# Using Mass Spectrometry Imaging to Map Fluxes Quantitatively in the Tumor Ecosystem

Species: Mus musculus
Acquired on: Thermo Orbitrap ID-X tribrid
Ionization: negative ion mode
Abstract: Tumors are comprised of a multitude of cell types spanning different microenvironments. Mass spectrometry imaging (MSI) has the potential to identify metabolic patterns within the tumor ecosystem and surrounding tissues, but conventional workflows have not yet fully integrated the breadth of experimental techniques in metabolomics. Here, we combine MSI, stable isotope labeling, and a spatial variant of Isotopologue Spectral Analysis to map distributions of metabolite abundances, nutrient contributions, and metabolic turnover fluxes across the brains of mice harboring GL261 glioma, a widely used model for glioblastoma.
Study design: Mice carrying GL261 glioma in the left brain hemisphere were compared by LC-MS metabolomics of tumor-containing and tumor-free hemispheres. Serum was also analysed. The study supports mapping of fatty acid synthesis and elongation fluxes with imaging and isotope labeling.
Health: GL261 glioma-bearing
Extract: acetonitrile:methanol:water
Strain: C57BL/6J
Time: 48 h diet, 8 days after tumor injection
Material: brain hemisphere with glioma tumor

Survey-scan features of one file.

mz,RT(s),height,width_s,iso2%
196.029,133,3.9e3,14,-
88.773,133,3.8e3,21,-
89.057,133,3.4e3,14,-
89.011,133,3.4e3,14,-
89.039,133,3.2e3,16,-
708.687,133,3.1e3,34,-
89.050,133,3.1e3,18,-
89.008,133,2.8e3,16,-
289.038,133,2.6e3,21,-
88.999,133,2.4e3,12,-
791.548,133,1.9e3,14,-
774.547,133,1.7e3,62,-
89.028,134,1.7e4,12,-
173.496,134,1.6e4,14,-
152.002,134,1.4e4,9,-
89.032,134,1.1e4,18,-
89.029,134,1.0e4,11,-
89.018,134,8.6e3,20,-
154.947,134,6.3e3,18,-
269.980,134,5.7e3,14,-
160.062,134,5.1e3,11,-
89.032,134,4.8e3,25,-
89.035,134,4.3e3,11,-
89.016,134,4.1e3,21,-
178.018,134,3.5e3,12,-
89.012,134,3.4e3,25,-
89.036,134,3.0e3,21,-
271.976,134,2.7e3,18,-
89.006,134,2.3e3,32,-
89.276,134,2.2e3,12,-
272.973,134,2.1e3,14,-
114.024,134,2.0e3,25,-
163.040,136,4.4e3,11,-
708.677,136,2.5e3,15,-
203.104,136,1.8e3,18,-
129.019,138,2.8e4,5,-
191.020,138,1.1e4,9,-
85.030,138,7.6e3,16,-
128.035,138,7.4e3,12,-
112.052,138,7.4e3,12,-
135.045,138,6.7e3,9,-
172.958,138,6.6e3,14,-
201.058,138,6.1e3,15,-
130.051,138,5.0e3,12,-
722.351,138,2.9e3,43,-
766.533,138,2.9e3,25,-
119.050,138,2.4e3,11,-
311.170,138,2.2e3,22,-
200.061,138,2.2e3,5,-
83.014,138,2.2e3,9,-
194.906,140,1.2e4,7,-
93.001,140,1.1e4,7,-
79.957,140,5.8e3,7,-
258.921,140,4.6e3,18,-
73.030,140,4.3e3,18,-
195.906,140,2.5e3,11,-
834.521,140,2.1e3,13,-
348.954,140,2.1e3,27,-
129.056,140,2.1e3,20,-
396.866,140,1.5e3,13,-
169.018,142,1.8e4,11,-
175.025,142,6.8e3,13,-
130.931,142,6.4e3,13,-
147.030,142,4.3e3,29,-
198.954,142,3.9e3,13,-
78.959,142,3.7e3,16,-
132.929,142,3.6e3,13,-
235.954,142,3.1e3,15,-
272.884,142,3.0e3,15,-
87.045,142,2.8e3,11,-
372.970,142,2.5e3,11,-
171.066,142,1.5e3,20,-
166.054,144,3.2e4,25,-
194.906,144,1.7e4,13,-
79.957,144,1.4e4,6,-
154.947,144,1.4e4,25,-
99.009,144,1.2e4,9,-
336.899,144,5.4e3,11,-
163.025,144,3.2e3,22,-
171.030,144,2.4e3,11,-
181.029,144,2.3e3,9,-
148.040,144,2.1e3,11,-
115.040,144,2.1e3,7,-
335.903,144,1.7e3,11,-
344.538,144,1.7e3,9,-
130.022,144,1.6e3,15,-
115.076,144,1.6e3,9,-
199.038,144,1.6e3,11,-
102.020,144,1.5e3,13,-
76.969,145,3.0e4,11,-
95.980,145,2.7e4,13,-
91.021,145,1.6e4,13,-
119.035,145,1.2e4,13,-
325.968,145,1.1e4,11,-
83.025,145,1.0e4,15,-
187.025,145,8.7e3,9,-
104.043,145,8.1e3,11,-
80.965,145,6.4e3,6,-
482.256,145,5.8e3,16,-
79.030,145,4.9e3,20,-
155.001,145,3.2e3,7,-
276.932,145,2.8e3,7,-
208.062,145,2.6e3,9,-
83.014,145,2.3e3,20,-
99.020,145,2.2e3,15,-
173.082,145,2.1e3,29,-
93.973,145,2.0e3,27,-
315.024,145,1.9e3,7,-
72.993,145,1.7e3,31,-
274.109,145,1.7e3,13,-
255.032,145,1.7e3,15,-
403.946,147,4.8e3,11,-
173.984,147,4.1e3,13,-
140.986,147,3.7e3,22,-
142.015,147,3.2e3,23,-
117.056,147,2.3e3,33,-
429.942,147,2.0e3,7,-
507.921,147,1.9e3,9,-
223.040,147,1.8e3,11,-
305.013,147,1.5e3,9,-
251.928,149,1.6e3,9,-
80.965,151,9.7e3,13,-
153.002,151,9.3e3,14,-
93.019,151,3.8e3,11,-
732.034,151,2.5e3,7,-
708.352,151,1.8e3,11,-
83.025,153,1.3e4,18,-
119.035,153,1.0e4,11,-
359.126,153,7.7e3,16,-
78.967,153,7.6e3,22,-
98.025,153,4.7e3,22,-
152.999,153,4.6e3,13,-
130.087,153,3.1e3,44,-
708.348,153,2.7e3,18,-
78.974,153,1.6e3,34,-
104.043,155,1.1e4,7,-
87.045,155,1.1e4,29,-
134.053,155,4.9e3,18,-
134.040,155,4.4e3,11,-
441.082,155,2.7e3,11,-
134.038,155,2.6e3,21,-
134.053,155,2.5e3,23,-
364.108,155,2.2e3,16,-
135.049,156,2.5e4,7,-
99.009,156,1.7e4,21,-
101.061,156,5.5e3,40,-
526.021,156,4.6e3,21,-
74.991,156,4.5e3,19,-
356.123,156,4.0e3,12,-
134.066,156,2.3e3,14,-
116.934,156,2.2e3,55,-
112.052,158,1.8e4,20,-
288.072,158,1.5e4,20,-
173.496,158,1.2e4,16,-
116.035,158,8.8e3,18,-
99.926,158,8.8e3,42,-
199.025,158,8.4e3,16,-
302.067,158,6.1e3,14,-
155.002,158,5.5e3,33,-
179.059,158,5.4e3,16,-
466.124,158,5.4e3,14,-
356.121,158,4.4e3,20,-
266.083,158,4.3e3,11,-
637.163,158,4.3e3,12,-
159.030,158,4.2e3,16,-
134.059,158,4.1e3,11,-
98.025,158,3.9e3,33,-
102.056,158,3.7e3,23,-
540.173,158,3.7e3,14,-
99.020,158,3.3e3,33,-
115.040,158,3.2e3,38,-
440.108,158,3.1e3,18,-
556.168,158,2.8e3,9,-
709.020,158,2.4e3,18,-
419.101,158,2.4e3,9,-
401.145,158,2.2e3,9,-
129.092,158,2.2e3,31,-
95.025,158,2.0e3,72,-
313.092,158,1.9e3,14,-
113.036,158,1.6e3,46,-
100.040,158,1.5e3,14,-
322.778,158,1.5e3,21,-
636.167,158,1.5e3,11,-
128.035,160,2.8e4,20,-
329.086,160,1.6e4,14,-
101.024,160,1.4e4,22,-
555.170,160,1.3e4,16,-
77.970,160,1.1e4,27,-
130.051,160,1.0e4,11,-
540.179,160,5.5e3,16,-
88.041,160,5.4e3,9,-
477.180,160,4.2e3,18,-
466.120,160,4.1e3,12,-
134.058,160,3.4e3,16,-
715.140,160,3.0e3,16,-
93.010,160,2.8e3,25,-
134.035,160,2.8e3,14,-
117.021,160,2.7e3,11,-
134.056,160,2.7e3,16,-
134.085,160,2.6e3,11,-
366.015,160,2.6e3,12,-
74.025,160,2.5e3,23,-
197.043,160,2.5e3,14,-
108.033,160,2.2e3,14,-
133.039,160,2.2e3,20,-
141.019,160,2.2e3,18,-
267.088,160,2.1e3,16,-
68.996,160,1.9e3,18,-
133.583,160,1.9e3,16,-
96.009,160,1.8e3,29,-
304.064,160,1.7e3,18,-
179.056,160,1.7e3,34,-
134.028,160,1.6e3,11,-
82.030,160,1.5e3,18,-
541.175,162,2.0e4,11,-
107.035,162,1.5e4,7,-
155.010,162,1.2e4,5,-
133.051,162,9.4e3,16,-
78.959,162,5.3e3,20,-
161.046,162,4.9e3,25,-
723.358,162,3.0e3,12,-
447.043,162,2.8e3,23,-
132.929,162,2.3e3,31,-
177.034,162,2.3e3,18,-
350.109,162,2.3e3,12,-
134.036,162,1.9e3,14,-
126.905,163,2.3e4,80,-
448.042,163,1.5e4,20,-
111.009,163,1.5e4,33,-
404.034,163,1.1e4,18,-
71.014,163,1.0e4,31,-
175.025,163,8.6e3,12,-
121.030,163,6.4e3,42,-
161.009,163,5.8e3,16,-
357.089,163,5.1e3,14,-
535.190,163,5.0e3,18,-
266.085,163,4.3e3,11,-
235.040,163,4.1e3,14,-
526.016,163,3.9e3,21,-
447.047,163,3.7e3,16,-
466.105,163,3.5e3,9,-
326.057,163,3.0e3,20,-
134.008,163,3.0e3,18,-
482.257,163,3.0e3,20,-
87.004,163,2.5e3,44,-
169.098,163,2.2e3,29,-
85.030,165,1.7e4,27,-
157.123,165,1.0e4,31,-
75.009,165,8.6e3,20,-
344.036,165,5.8e3,42,-
372.971,165,5.3e3,11,-
173.009,165,4.4e3,16,-
143.108,165,4.4e3,42,-
294.994,165,3.5e3,18,-
134.055,165,3.4e3,21,-
834.523,165,3.3e3,12,-
821.577,165,3.1e3,41,-
171.139,165,3.1e3,40,-
332.061,165,2.8e3,21,-
147.066,165,2.6e3,20,-
155.947,165,2.4e3,18,-
794.549,165,2.1e3,28,-
125.900,165,1.7e3,14,-
173.957,165,1.6e3,40,-
128.034,167,8.8e3,7,-
395.132,167,8.2e3,11,-
146.046,167,7.5e3,22,-
131.035,167,6.1e3,28,-
392.089,167,6.1e3,7,-
123.902,167,4.0e3,19,-
501.667,167,2.4e3,40,-
138.020,167,1.8e3,46,-
791.536,167,1.7e3,17,-
92.022,169,5.9e3,38,-
125.991,169,5.0e3,17,-
145.014,169,4.4e3,16,-
102.056,169,3.1e3,12,-
414.071,169,3.0e3,9,-
336.898,169,2.4e3,11,-
514.672,169,2.3e3,40,-
302.001,169,1.8e3,13,-
122.976,170,2.4e3,20,-
384.921,170,1.8e3,15,-
106.981,172,3.1e4,13,-
125.995,172,1.6e4,11,-
83.025,172,1.1e4,9,-
306.943,172,6.4e3,15,-
288.073,172,5.3e3,7,-
376.936,172,4.7e3,15,25
250.990,172,2.1e3,13,-
305.947,172,2.1e3,11,-
146.973,172,1.5e3,9,-
93.973,172,1.5e3,43,-
81.953,174,5.0e3,13,-
123.902,174,3.0e3,7,-
100.053,174,1.9e3,13,-
276.017,174,1.8e3,17,-
88.041,176,4.4e3,8,-
83.014,176,3.8e3,33,-
272.973,176,3.0e3,13,-
102.056,176,2.6e3,8,-
336.079,176,2.2e3,17,-
315.004,176,1.9e3,17,-
300.954,176,1.5e3,15,-
95.980,178,2.9e4,35,-
298.957,178,1.7e4,15,-
317.019,178,1.1e4,19,-
91.039,178,7.9e3,13,-
376.934,178,5.5e3,17,-
95.979,178,4.7e3,24,-
201.113,178,4.4e3,13,-
114.936,178,3.7e3,42,-
299.008,178,3.3e3,15,-
115.076,178,2.3e3,49,-
790.534,178,2.0e3,11,-
189.077,178,1.6e3,18,-
324.954,178,1.5e3,15,-
299.956,178,1.5e3,15,-
78.959,180,6.2e3,21,-
81.953,180,4.1e3,8,-
258.922,180,3.9e3,19,-
126.020,180,2.3e3,23,-
117.036,180,1.9e3,17,-
794.561,180,1.6e3,26,-
187.072,180,1.6e3,35,-
82.030,180,1.5e3,13,-
137.036,180,1.5e3,15,-
414.877,180,1.5e3,26,-
75.008,182,1.6e4,8,-
71.014,182,1.5e4,26,-
194.906,182,1.3e4,8,-
172.958,182,1.2e4,11,-
143.035,182,8.7e3,10,-
144.030,182,5.6e3,23,-
140.986,182,4.2e3,13,-
302.001,182,2.0e3,19,-
124.990,184,3.0e4,8,-
154.947,184,1.1e4,30,-
171.066,184,7.7e3,10,-
155.002,184,5.3e3,30,-
110.025,184,3.6e3,10,-
79.030,184,2.9e3,26,-
102.020,184,2.7e3,38,-
173.046,184,2.2e3,21,-
164.058,184,1.9e3,11,-
320.063,184,1.7e3,24,-
328.046,186,1.4e4,21,-
119.035,186,1.0e4,15,-
99.045,186,2.8e3,19,-
515.679,186,2.5e3,21,-
255.229,186,2.5e3,30,-
248.080,186,1.5e3,28,-
146.046,188,2.6e4,9,-
243.058,188,2.0e4,13,-
219.015,188,1.7e4,82,-
372.105,188,1.5e4,13,-
186.046,188,1.0e4,9,-
221.013,188,9.5e3,11,-
131.035,188,8.1e3,13,-
92.025,188,8.0e3,13,-
251.079,188,6.7e3,17,-
101.061,188,5.1e3,64,-
189.077,188,3.6e3,13,-
142.998,188,2.0e3,36,-
143.035,189,1.4e4,9,-
189.041,189,1.4e4,7,-
135.029,189,1.1e4,7,-
265.045,189,7.9e3,19,-
78.959,189,7.4e3,7,-
502.992,189,4.3e3,19,-
112.017,189,3.8e3,9,-
121.041,189,2.6e3,9,-
572.111,189,2.4e3,11,-
325.185,189,2.1e3,28,-
74.025,189,2.1e3,20,-
114.020,189,1.8e3,43,-
319.078,189,1.5e3,13,-
243.057,191,9.4e3,13,-
173.494,191,7.0e3,20,-
159.011,191,6.5e3,7,-
509.114,191,4.2e3,11,-
243.054,191,3.0e3,13,-
99.020,191,2.9e3,13,-
122.025,191,2.5e3,19,-
116.035,191,2.4e3,20,-
347.037,191,1.7e3,13,-
528.690,191,1.7e3,17,-
435.127,191,1.6e3,9,-
96.960,191,1.5e3,53,-
289.068,193,2.3e4,13,-
194.906,193,2.0e4,15,-
101.024,193,1.5e4,26,-
110.025,193,1.4e4,15,-
322.115,193,1.1e4,17,-
76.012,193,1.1e4,11,-
99.926,193,8.8e3,15,-
157.123,193,8.8e3,17,-
279.039,193,8.7e3,13,-
87.009,193,8.3e3,24,-
381.007,193,7.8e3,20,-
